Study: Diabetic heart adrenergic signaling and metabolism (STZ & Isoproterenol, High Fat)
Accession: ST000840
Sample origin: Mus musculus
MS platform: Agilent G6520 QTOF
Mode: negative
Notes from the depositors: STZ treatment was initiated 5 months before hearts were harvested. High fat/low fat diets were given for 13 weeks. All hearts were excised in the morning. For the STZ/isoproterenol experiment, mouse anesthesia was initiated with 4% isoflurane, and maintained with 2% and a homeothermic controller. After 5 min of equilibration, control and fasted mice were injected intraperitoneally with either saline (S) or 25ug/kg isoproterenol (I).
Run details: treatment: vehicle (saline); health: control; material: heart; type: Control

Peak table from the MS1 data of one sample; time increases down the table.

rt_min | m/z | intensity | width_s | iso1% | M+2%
7.99 | 830.536 | 8.7e2 | 21 | - | -
7.99 | 776.517 | 8.0e2 | 10 | - | -
8.01 | 147.035 | 1.4e3 | 9 | - | -
8.01 | 779.468 | 1.2e3 | 34 | - | -
8.01 | 806.507 | 1.0e3 | 5 | - | -
8.01 | 289.044 | 1.0e3 | 31 | - | -
8.01 | 514.261 | 9.9e2 | 16 | - | -
8.01 | 823.522 | 9.6e2 | 13 | - | -
8.03 | 120.030 | 9.2e2 | 51 | - | -
8.04 | 779.459 | 1.1e3 | 19 | - | -
8.06 | 872.528 | 1.1e3 | 14 | - | -
8.06 | 247.031 | 1.0e3 | 15 | - | -
8.06 | 855.474 | 8.1e2 | 22 | - | -
8.08 | 599.211 | 1.9e3 | 52 | - | -
8.08 | 959.939 | 1.4e3 | 249 | - | -
8.08 | 227.188 | 1.1e3 | 86 | - | -
8.11 | 599.476 | 1.5e3 | 51 | - | -
8.11 | 331.249 | 1.2e3 | 57 | - | -
8.11 | 880.485 | 1.0e3 | 22 | - | -
8.11 | 211.120 | 8.6e2 | 14 | - | -
8.13 | 854.467 | 1.1e3 | 13 | - | -
8.13 | 1015.523 | 8.9e2 | 18 | 63 | -
8.13 | 145.982 | 8.7e2 | 7 | - | -
8.14 | 182.037 | 3.6e3 | 33 | - | -
8.16 | 329.222 | 2.4e3 | 26 | - | -
8.17 | 328.947 | 2.9e3 | 16 | - | -
8.17 | 562.496 | 1.9e3 | 37 | - | -
8.17 | 475.939 | 1.5e3 | 12 | - | -
8.17 | 442.116 | 1.1e3 | 35 | - | -
8.17 | 882.523 | 8.5e2 | 7 | - | -
8.17 | 329.026 | 8.0e2 | 10 | - | -
8.19 | 330.947 | 1.4e3 | 7 | - | -
8.19 | 479.154 | 9.0e2 | 56 | - | -
8.21 | 433.956 | 1.6e3 | 17 | - | -
8.21 | 628.518 | 8.9e2 | 64 | - | -
8.21 | 477.939 | 8.1e2 | 11 | - | -
8.22 | 237.079 | 4.2e3 | 76 | - | -
8.22 | 558.966 | 2.4e3 | 20 | - | -
8.22 | 580.947 | 1.7e3 | 13 | - | -
8.22 | 711.954 | 1.6e3 | 12 | 29 | 29
